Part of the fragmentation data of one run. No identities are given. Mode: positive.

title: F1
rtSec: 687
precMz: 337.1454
x: [59.063,104.995,107.966,116.966,143.121,157.028,173.049,186.996,195.037,200.927,201.048,235.067,238.091,254.980,268.997,273.193,276.944,276.994,277.032,277.110,278.986,279.092,295.035,319.221,337.146]
h: [0.262,0.060,0.021,0.051,0.034,0.020,0.043,0.050,0.061,0.023,0.139,0.031,0.038,0.110,0.027,0.027,0.040,0.027,0.045,0.027,0.020,1.000,0.046,0.029,0.352]

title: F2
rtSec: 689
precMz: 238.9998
x: [59.050,59.066,77.039,80.950,88.938,89.062,95.082,105.033,114.952,116.968,117.093,117.971,118.976,134.977,152.887,155.088,160.987,163.076,180.977,196.041,196.956,197.040,221.085,221.104,221.111,221.160,238.999]
h: [0.014,0.035,0.028,0.060,0.024,0.010,0.013,0.159,0.018,0.329,0.009,0.087,0.021,0.022,0.011,0.010,0.015,0.287,0.063,0.100,0.015,0.257,0.027,0.036,0.020,0.012,1.000]

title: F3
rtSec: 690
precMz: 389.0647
x: [116.968,134.979,195.036,371.053,389.064]
h: [0.249,0.037,1.000,0.214,0.064]

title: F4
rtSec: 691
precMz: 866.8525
x: [537.534,551.499,565.552,579.528,593.581,607.560,621.593,621.621,649.651,781.566,806.590,808.576,849.768,849.823,866.846]
h: [0.051,0.049,0.546,0.122,1.000,0.037,0.034,0.020,0.034,0.033,0.021,0.025,0.022,0.123,0.495]

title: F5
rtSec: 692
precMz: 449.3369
x: [59.063,195.037,196.040,197.041,213.147,217.017,237.089,254.998,255.089,344.993,389.018,389.081,449.341]
h: [0.938,0.144,0.022,0.028,0.032,0.025,0.042,0.103,0.035,0.040,0.080,0.031,1.000]

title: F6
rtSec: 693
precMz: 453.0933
x: [217.017,259.064,453.093]
h: [0.305,1.000,0.287]

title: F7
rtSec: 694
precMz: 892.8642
x: [59.063,369.349,549.491,563.518,563.537,565.558,575.369,577.511,591.566,593.579,605.541,605.575,607.560,619.599,621.629,633.582,647.633,649.649,810.581,810.605,827.657,834.566,834.607,845.651,845.673,857.706,875.846,892.858]
h: [0.030,0.033,0.034,0.022,0.050,0.025,0.028,0.140,0.260,0.752,0.065,0.021,0.031,0.891,0.083,0.029,0.118,0.024,0.041,0.048,0.059,0.051,0.027,0.055,0.025,0.098,0.138,1.000]

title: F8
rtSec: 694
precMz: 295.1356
x: [116.968,134.979,152.990,195.036,237.083,295.136]
h: [0.533,0.064,0.020,0.933,1.000,0.040]

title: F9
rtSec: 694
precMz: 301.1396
x: [59.060,59.063,132.934,133.085,180.978,188.997,219.021,222.906,238.997,240.231,240.910,241.003,241.039,255.163,260.066,260.081,266.255,283.170,284.182,301.142]
h: [0.027,0.027,0.068,0.081,1.000,0.169,0.052,0.152,0.081,0.054,0.164,0.141,0.091,0.037,0.112,0.113,0.057,0.177,0.118,0.977]

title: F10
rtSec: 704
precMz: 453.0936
x: [217.018,259.065,453.093]
h: [0.312,1.000,0.302]

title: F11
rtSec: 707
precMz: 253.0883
x: [59.063,88.938,114.952,116.968,134.979,152.989,195.036,253.091]
h: [0.445,0.020,0.021,0.687,0.064,0.026,1.000,0.112]

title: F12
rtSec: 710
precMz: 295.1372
x: [116.968,134.979,152.989,195.036,237.083,295.135]
h: [0.506,0.059,0.022,0.939,1.000,0.040]

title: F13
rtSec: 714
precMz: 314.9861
x: [59.063,62.984,86.097,91.056,98.977,105.030,116.967,120.982,128.952,149.060,194.955,194.999,212.955,217.015,227.023,227.049,232.935,232.992,242.192,254.974,254.997,255.013,255.050,256.965,271.012,280.233,284.965,314.989]
h: [0.123,0.045,0.099,0.051,0.064,0.055,0.128,0.080,0.095,0.204,0.106,0.043,0.044,0.045,0.178,0.034,0.070,0.325,0.065,0.261,0.195,0.036,0.140,0.171,0.038,0.064,0.064,1.000]

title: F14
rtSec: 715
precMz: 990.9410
x: [577.517,605.547,633.577,661.612,663.624,689.641,691.656,717.671,990.937]
h: [0.119,0.185,0.024,0.022,0.007,0.190,0.293,0.126,1.000]

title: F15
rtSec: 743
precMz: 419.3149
x: [57.074,59.062,71.088,85.103,127.148,128.954,149.023,167.035,186.996,195.035,217.018,238.999,268.999,275.165,293.172,298.934,299.156,314.984,332.994,337.107,339.280,358.955,359.072,359.236,384.324,402.295,402.345,419.313]
h: [0.052,0.045,0.173,0.136,0.198,0.045,0.867,0.080,0.041,0.214,0.132,0.045,0.095,0.146,0.145,0.042,0.042,0.302,0.066,0.050,0.059,0.112,0.080,0.055,0.074,0.043,0.106,1.000]

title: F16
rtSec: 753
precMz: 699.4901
x: [120.966,217.016,309.130,579.534,601.517,699.490]
h: [0.005,0.005,0.013,0.209,0.239,1.000]

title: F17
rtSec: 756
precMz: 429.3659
x: [59.063,116.969,163.109,165.092,177.094,191.107,193.020,193.057,195.036,205.123,217.019,235.069,235.134,237.085,259.065,264.986,268.263,268.948,310.999,329.005,341.014,346.987,353.042,371.054,371.164,371.321,383.331,429.372]
h: [0.137,0.094,0.032,0.254,0.022,0.032,0.054,0.050,0.388,0.023,0.033,0.119,0.023,0.034,0.034,0.024,0.065,0.038,0.059,0.092,0.033,0.031,0.041,0.792,0.040,0.020,0.214,1.000]

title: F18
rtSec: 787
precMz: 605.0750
x: [217.018,411.046,605.076]
h: [1.000,0.903,0.101]

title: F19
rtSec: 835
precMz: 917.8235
x: [59.063,613.906,624.935,723.465,723.514,757.819,795.799,821.664,822.428,822.448,832.569,832.593,835.603,835.638,835.681,839.481,840.458,852.518,852.543,857.518,882.565,917.818]
h: [0.065,0.005,0.005,0.011,0.006,0.012,0.006,0.009,0.009,0.006,0.024,0.053,0.015,0.012,0.012,0.006,0.012,0.021,0.012,0.009,0.009,1.000]

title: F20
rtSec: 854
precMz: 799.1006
x: [217.018,393.036,411.046,587.062,605.073,799.103]
h: [0.604,0.029,1.000,0.043,0.334,0.197]

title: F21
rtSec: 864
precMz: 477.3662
x: [59.063,195.036,217.015,223.028,226.989,241.105,259.063,269.007,269.034,283.099,283.128,283.227,288.984,312.946,314.972,347.997,356.990,372.942,390.998,394.949,394.982,416.995,417.052,419.232,433.016,442.322,460.297,477.368]
h: [0.552,0.224,0.128,0.115,0.091,0.125,0.097,0.110,0.131,0.101,0.163,0.118,0.091,0.095,0.119,0.150,0.114,0.142,0.119,0.120,0.133,0.109,0.403,0.109,0.097,0.126,0.151,1.000]

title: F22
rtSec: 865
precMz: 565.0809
x: [116.968,195.036,268.950,310.995,329.009,353.042,371.054,565.084]
h: [0.025,0.264,0.025,0.054,0.142,0.030,1.000,0.122]

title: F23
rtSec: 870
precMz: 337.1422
x: [59.063,104.992,116.967,128.954,143.117,186.995,195.034,196.034,201.046,216.959,237.085,254.977,268.997,277.023,279.093,295.041,337.142]
h: [0.324,0.039,0.029,0.021,0.033,0.038,0.057,0.021,0.185,0.036,0.024,0.094,0.027,0.098,1.000,0.026,0.391]

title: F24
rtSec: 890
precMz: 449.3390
x: [59.063,195.036,196.042,197.043,239.000,255.104,361.034,388.981,405.031,449.338]
h: [0.819,0.075,0.020,0.022,0.029,0.030,0.024,0.028,0.019,1.000]

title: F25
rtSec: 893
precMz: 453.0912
x: [217.018,259.065,453.094]
h: [0.302,1.000,0.323]

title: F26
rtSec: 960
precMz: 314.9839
x: [59.061,60.050,62.984,98.971,98.977,105.031,116.970,120.988,149.060,150.967,159.034,176.958,184.982,194.965,212.952,214.041,227.020,232.990,233.003,233.079,242.195,254.962,254.977,255.005,256.975,274.028,298.285,314.985]
h: [0.166,0.047,0.064,0.070,0.070,0.108,0.114,0.044,0.325,0.099,0.076,0.080,0.192,0.084,0.029,0.088,0.061,0.069,0.215,0.092,0.063,0.064,0.096,0.161,1.000,0.067,0.174,0.893]

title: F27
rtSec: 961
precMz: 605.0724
x: [217.018,411.046,479.036,545.117,561.030,605.074]
h: [1.000,0.897,0.025,0.033,0.027,0.119]

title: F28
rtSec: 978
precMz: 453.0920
x: [217.018,259.065,453.093]
h: [0.318,1.000,0.306]

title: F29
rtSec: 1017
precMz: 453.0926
x: [217.018,259.065,453.092]
h: [0.296,1.000,0.320]

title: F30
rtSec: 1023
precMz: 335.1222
x: [59.062,146.875,148.888,149.023,205.917,216.950,217.017,232.984,251.002,256.965,274.977,275.067,275.985,290.989,314.983,335.125]
h: [0.019,0.007,0.017,0.006,0.018,0.016,0.030,0.039,0.007,0.112,0.035,0.009,0.011,0.011,0.007,1.000]

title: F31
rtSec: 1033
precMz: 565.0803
x: [195.036,268.950,310.997,329.007,353.043,371.055,565.087]
h: [0.230,0.023,0.050,0.133,0.027,1.000,0.100]

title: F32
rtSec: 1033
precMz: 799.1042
x: [217.019,393.035,411.047,587.058,605.074,799.101]
h: [0.546,0.031,1.000,0.052,0.344,0.164]

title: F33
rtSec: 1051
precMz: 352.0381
x: [59.064,146.873,148.889,195.036,232.917,232.983,233.993,250.994,269.006,292.024,293.004,311.015,335.272,352.040]
h: [0.028,0.186,0.241,0.034,0.046,1.000,0.021,0.249,0.049,0.089,0.693,0.192,0.035,0.175]

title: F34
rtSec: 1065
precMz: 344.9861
x: [104.993,180.978,181.015,199.026,262.981,263.018,328.083,344.984]
h: [0.269,0.049,0.055,0.026,1.000,0.020,0.048,0.848]

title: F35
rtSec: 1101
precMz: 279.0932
x: [98.976,116.986,149.023,158.996,159.032,173.051,177.007,177.043,201.046,219.017,219.053,219.088,279.092]
h: [1.000,0.037,0.152,0.727,0.288,0.027,0.117,0.052,0.278,0.111,0.175,0.046,0.672]

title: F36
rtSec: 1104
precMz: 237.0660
x: [88.938,98.976,114.954,116.968,134.980,152.990,158.996,159.032,177.009,177.043,195.036,219.017,219.053]
h: [0.059,0.496,0.044,1.000,0.083,0.033,0.271,0.132,0.048,0.021,0.886,0.023,0.056]

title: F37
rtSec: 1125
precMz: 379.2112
x: [98.975,149.023,154.932,172.943,196.944,198.958,214.954,216.951,220.940,232.965,256.964,257.001,257.970,258.963,260.957,274.977,275.011,276.953,276.977,298.953,318.952,318.997,337.006]
h: [0.029,0.091,0.075,0.085,0.116,0.021,1.000,0.069,0.030,0.124,0.245,0.118,0.056,0.376,0.034,0.054,0.093,0.033,0.046,0.022,0.078,0.055,0.028]

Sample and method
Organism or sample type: Homo sapiens
Study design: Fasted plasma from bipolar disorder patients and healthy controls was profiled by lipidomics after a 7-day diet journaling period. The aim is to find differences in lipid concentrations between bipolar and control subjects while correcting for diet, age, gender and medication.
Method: positive mode QTOF
Clinical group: bipolar disorder (type I)
Material: fasted plasma
Study: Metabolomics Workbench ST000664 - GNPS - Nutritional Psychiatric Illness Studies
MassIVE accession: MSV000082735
